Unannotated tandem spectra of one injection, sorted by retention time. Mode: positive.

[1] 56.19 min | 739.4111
peaks = {265.2719: 7, 303.2371: 4, 339.9882: 21, 347.3578: 28, 365.3361: 100, 365.9761: 5, 378.2537: 10, 379.2638: 7, 475.3926: 3, 598.5835: 3, 603.6183: 9, 683.5413: 6, 721.0988: 4, 722.2860: 54}

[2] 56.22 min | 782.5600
peaks = {184.0120: 42, 363.2557: 11, 391.3045: 8, 392.2859: 22, 393.2889: 4, 420.3032: 50, 421.3106: 4, 599.5203: 18, 602.6167: 8, 627.5590: 4, 641.6143: 27, 723.5156: 100, 724.2410: 5, 764.6488: 11}

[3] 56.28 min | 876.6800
peaks = {184.0187: 100, 526.4178: 6, 575.5767: 3, 577.5610: 28, 590.5175: 3, 603.5739: 12, 605.6113: 4, 691.6759: 11, 735.6612: 30, 740.5032: 3, 745.6600: 3, 817.6509: 7, 858.7617: 2, 859.7369: 6}

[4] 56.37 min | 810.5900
peaks = {183.9980: 100, 390.2716: 21, 420.3134: 13, 421.3168: 24, 422.3043: 10, 625.5447: 16, 627.5551: 13, 630.6470: 45, 632.7235: 4, 648.6692: 20, 669.6494: 75, 750.5922: 20, 751.5699: 82, 792.6489: 10}

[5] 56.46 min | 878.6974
peaks = {184.0262: 100, 185.0054: 3, 577.5587: 3, 579.5881: 4, 592.5017: 4, 605.5559: 3, 737.6968: 6, 747.7343: 2, 761.6068: 3, 819.7000: 3}

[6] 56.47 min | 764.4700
peaks = {184.0147: 100, 184.9943: 27, 186.0132: 13, 321.9999: 18, 378.2705: 12, 389.3947: 12, 390.4109: 37, 407.4088: 29, 408.4197: 90, 579.5634: 9, 623.5396: 26, 640.6458: 37, 746.7225: 10, 747.4789: 29}

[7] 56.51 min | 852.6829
peaks = {184.0097: 100, 184.9471: 5, 551.6117: 4, 552.5553: 3, 579.5770: 6, 653.5897: 20, 709.7466: 4, 710.6652: 9, 711.6928: 91, 792.6687: 34, 793.6531: 22, 794.6377: 14, 834.7036: 4, 835.5723: 5}

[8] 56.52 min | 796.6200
peaks = {184.0074: 100, 184.9172: 5, 392.2408: 8, 405.3787: 4, 523.4316: 5, 613.6412: 3, 616.6212: 29, 634.6465: 12, 655.5786: 64, 736.5839: 5, 737.5814: 52, 753.6179: 5, 778.6492: 5, 779.6575: 3}

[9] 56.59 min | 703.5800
peaks = {184.0200: 100, 184.8003: 2, 339.2591: 9, 340.2823: 10, 364.2549: 38, 365.2555: 32, 685.5807: 23}

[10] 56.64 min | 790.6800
peaks = {183.9951: 100, 184.9734: 15, 605.5804: 29, 649.5760: 7, 731.5161: 2, 747.4581: 2, 771.7161: 2, 772.7076: 6}

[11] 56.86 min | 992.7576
peaks = {551.5256: 2, 635.6221: 2, 650.7347: 4, 663.7790: 5, 668.7094: 100, 705.7318: 3, 719.8375: 2, 830.6838: 24, 856.6573: 9, 857.7292: 3, 931.0593: 3, 934.5624: 2, 974.7029: 8, 975.6393: 7}

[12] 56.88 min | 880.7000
peaks = {184.0161: 100, 184.9919: 22, 185.9840: 7, 579.5228: 4, 593.5283: 3, 594.5650: 2, 607.6651: 3, 739.7657: 5, 793.4869: 3, 837.5927: 2, 862.7474: 5, 863.6677: 12}

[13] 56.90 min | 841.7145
peaks = {184.0460: 100, 656.6116: 13, 700.6637: 4, 717.6703: 6, 718.7540: 2, 781.6193: 3, 782.6005: 2, 823.7266: 28}

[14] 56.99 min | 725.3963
peaks = {333.3456: 16, 339.9216: 12, 351.3278: 62, 361.2522: 23, 362.2645: 30, 364.2482: 100, 365.2468: 75, 601.5696: 6, 627.6003: 6, 666.5229: 25, 669.6022: 31, 682.5148: 7, 707.6967: 54, 708.4681: 26}

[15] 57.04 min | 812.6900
peaks = {184.0211: 5, 264.2403: 3, 265.2215: 3, 619.6887: 5, 620.6683: 5, 627.5604: 11, 630.6954: 18, 631.6920: 66, 632.6660: 100, 633.6796: 8, 634.6688: 11, 648.6961: 8, 649.6817: 30, 650.6575: 44}

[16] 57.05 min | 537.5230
peaks = {127.0519: 10, 141.0800: 16, 155.0900: 22, 169.1328: 16, 183.2061: 10, 225.1898: 39, 239.1756: 15, 263.2448: 22, 281.2175: 100, 282.1111: 11, 297.2516: 28, 504.1066: 21, 520.0475: 80, 521.1044: 11}

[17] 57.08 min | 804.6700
peaks = {184.0253: 100, 185.0067: 24, 186.0057: 7, 385.3004: 2, 420.3254: 7, 605.5832: 16, 619.5833: 2, 663.7352: 4, 680.6522: 10, 745.5273: 5, 761.6415: 2, 786.5813: 4}

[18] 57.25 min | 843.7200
peaks = {183.9958: 100, 184.9949: 23, 185.9854: 6, 459.2270: 3, 505.3001: 4, 658.6095: 2, 784.5942: 3, 824.7683: 15, 825.7435: 31}

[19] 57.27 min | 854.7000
peaks = {184.0124: 100, 184.9858: 6, 655.5896: 7, 713.6705: 14, 794.6567: 9, 795.6178: 7, 836.6375: 3}

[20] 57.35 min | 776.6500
peaks = {184.0581: 100, 185.0449: 9, 186.0925: 3, 385.2767: 20, 387.2886: 4, 390.2648: 10, 392.3128: 52, 577.6418: 8, 591.5986: 18, 635.6328: 8, 652.6722: 2, 733.6188: 3, 758.6129: 10}

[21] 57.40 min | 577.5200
peaks = {135.0130: 3, 149.0434: 3, 151.1106: 3, 165.0244: 3, 237.1371: 4, 239.1765: 23, 247.2050: 9, 265.2069: 45, 321.2523: 17, 341.2674: 5, 503.4835: 9, 559.5067: 6, 568.9731: 5, 577.5239: 100}

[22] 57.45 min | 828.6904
peaks = {184.0132: 27, 648.7256: 3, 687.6584: 100, 810.7117: 28}

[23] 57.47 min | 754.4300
peaks = {339.9756: 18, 340.9856: 6, 361.3406: 15, 362.3571: 37, 363.2600: 8, 379.3887: 39, 380.3848: 100, 392.2916: 29, 393.2782: 12, 613.5911: 14, 695.5084: 11, 711.5762: 6, 736.7233: 19, 737.4269: 41}

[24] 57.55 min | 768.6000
peaks = {184.0304: 24, 627.5665: 100, 628.3151: 4, 709.5554: 13, 725.5447: 2}

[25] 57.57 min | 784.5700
peaks = {183.9989: 69, 337.2162: 5, 390.2656: 26, 392.2813: 100, 393.3162: 36, 395.3353: 9, 420.3069: 10, 446.3457: 21, 448.3487: 24, 600.5328: 5, 643.6329: 11, 724.5523: 27, 725.5262: 24, 766.6608: 25}

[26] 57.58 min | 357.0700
peaks = {135.0739: 3, 267.0262: 25, 268.0549: 18, 269.0084: 100, 270.1851: 4, 285.1301: 3, 286.1117: 3, 286.9807: 14, 339.3044: 8, 341.0965: 11}

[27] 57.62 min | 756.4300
peaks = {342.0718: 21, 361.3688: 10, 362.3851: 27, 363.3668: 9, 364.4388: 10, 379.3449: 29, 380.3959: 100, 381.4102: 22, 382.4036: 27, 390.3151: 9, 392.3281: 13, 697.6153: 26, 738.7422: 17, 739.4121: 62}

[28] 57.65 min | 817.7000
peaks = {184.0030: 100, 184.9930: 22, 186.0015: 6, 632.6949: 3, 758.5736: 3, 798.7823: 8, 799.7409: 21}

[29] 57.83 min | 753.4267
peaks = {339.9952: 15, 361.3586: 33, 379.3470: 100, 736.3350: 35}

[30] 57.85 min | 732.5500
peaks = {183.9820: 100, 313.2493: 2, 341.2418: 19, 364.2254: 11, 369.2789: 4, 392.2639: 72, 393.2425: 6, 394.2519: 3, 420.2863: 16, 591.5577: 15, 714.5483: 17}

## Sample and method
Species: Homo sapiens
Mass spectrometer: LTQ Orbitrap Velos
Preparation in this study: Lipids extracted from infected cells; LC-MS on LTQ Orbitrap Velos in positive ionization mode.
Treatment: icSARS-CoV delta ORF6 mutant infection
Strain: 2B4
Material: cells
Dose: MOI 5
Method: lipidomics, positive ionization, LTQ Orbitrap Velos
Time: 12 h post-infection
Project: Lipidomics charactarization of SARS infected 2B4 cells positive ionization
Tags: proteomics
MassIVE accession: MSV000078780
